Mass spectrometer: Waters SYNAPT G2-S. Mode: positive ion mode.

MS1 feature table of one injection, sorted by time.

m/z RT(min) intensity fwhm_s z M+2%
317.084 11.10 4.6e2 8 - -
686.236 11.10 4.1e2 37 - -
765.632 11.12 9.7e2 22 - -
572.226 11.12 7.2e2 82 - -
263.096 11.12 5.5e2 23 - -
816.380 11.12 5.5e2 9 - -
347.110 11.12 4.7e2 18 - -
355.093 11.12 4.6e2 11 - -
444.270 11.12 4.4e2 15 - -
526.424 11.14 4.7e2 27 - -
389.108 11.15 8.2e2 40 - -
326.099 11.15 5.9e2 56 - -
228.087 11.15 4.8e2 22 - -
128.069 11.15 4.7e2 33 - -
243.131 11.15 4.2e2 18 - -
489.310 11.15 4.0e2 15 - -
118.063 11.15 4.0e2 6 - -
345.111 11.17 6.6e2 71 - -
356.110 11.17 4.6e2 35 - -
643.261 11.17 4.2e2 17 - -
365.106 11.17 4.2e2 19 - -
319.057 11.17 4.1e2 22 - -
674.307 11.19 7.2e2 19 - -
349.133 11.19 5.6e2 27 - -
455.156 11.19 5.2e2 10 - -
706.324 11.21 6.2e2 8 - -
317.041 11.21 5.4e2 31 - -
277.110 11.21 4.7e2 10 - -
714.298 11.21 4.6e2 10 - -
482.399 11.21 4.2e2 9 - -
439.165 11.22 7.0e2 11 - -
267.020 11.22 4.3e2 16 - -
334.064 11.22 4.0e2 12 - -
317.103 11.24 5.7e2 17 - -
416.148 11.26 8.3e2 13 - -
290.084 11.26 4.0e2 14 - -
403.137 11.27 5.9e2 11 - -
126.076 11.27 4.7e2 20 - -
214.087 11.27 4.0e2 12 - -
429.311 11.27 4.0e2 20 - -
613.175 11.29 5.4e2 23 - -
388.125 11.29 5.2e2 13 - -
374.139 11.29 5.0e2 21 - -
355.282 11.29 4.1e2 6 - -
294.141 11.32 4.2e2 27 - -
416.128 11.34 5.3e2 14 - -
347.128 11.35 5.0e2 39 - -
378.092 11.35 4.7e2 11 - -
333.112 11.35 4.3e2 13 - -
170.127 11.35 4.2e2 32 - -
433.172 11.35 4.2e2 14 - -
217.102 11.35 4.1e2 47 - -
614.476 11.35 4.1e2 9 - -
421.235 11.37 6.3e2 11 - -
374.121 11.37 5.0e2 11 - -
843.379 11.37 4.9e2 56 1 -
158.095 11.37 4.4e2 10 - -
306.043 11.39 7.5e2 15 - -
178.131 11.39 6.0e2 67 - -
394.243 11.39 4.9e2 28 - -
311.167 11.41 7.8e2 32 - -
290.138 11.41 4.8e2 52 - -
745.343 11.42 5.5e2 48 - -
719.318 11.42 4.4e2 32 - -
260.090 11.44 5.5e2 84 - -
402.131 11.44 5.4e2 10 - -
471.171 11.44 4.3e2 13 - -
418.104 11.44 4.2e2 22 - -
190.105 11.46 4.2e2 9 - -
306.303 11.46 4.2e2 18 - -
536.160 11.47 6.8e2 6 - -
399.244 11.47 4.9e2 53 - -
277.114 11.49 4.4e2 5 - -
835.236 11.51 8.7e2 12 - -
190.141 11.51 5.5e2 40 - -
444.271 11.53 4.1e2 12 - -
537.156 11.53 4.1e2 12 - -
300.213 11.56 6.1e2 74 - -
237.070 11.56 5.8e2 44 - -
175.130 11.56 4.6e2 49 - -
603.275 11.56 4.2e2 11 - -
375.209 11.56 4.1e2 28 - -
455.155 11.59 6.4e2 9 - -
206.080 11.59 6.1e2 68 - -
376.352 11.59 6.1e2 20 - -
503.137 11.59 4.3e2 6 - -
318.091 11.61 9.4e2 12 - -
599.226 11.61 7.0e2 36 - -
556.235 11.61 6.7e2 117 - -
550.244 11.61 6.5e2 35 - -
361.084 11.61 6.4e2 31 - -
351.085 11.61 4.9e2 25 - -
227.107 11.61 4.8e2 38 - -
485.199 11.61 4.6e2 26 - -
475.127 11.61 4.6e2 18 - -
128.069 11.61 4.6e2 20 - -
614.475 11.61 4.5e2 8 - -
240.230 11.61 4.4e2 19 - -
752.628 11.61 4.4e2 41 - -
170.127 11.62 5.3e2 11 - -
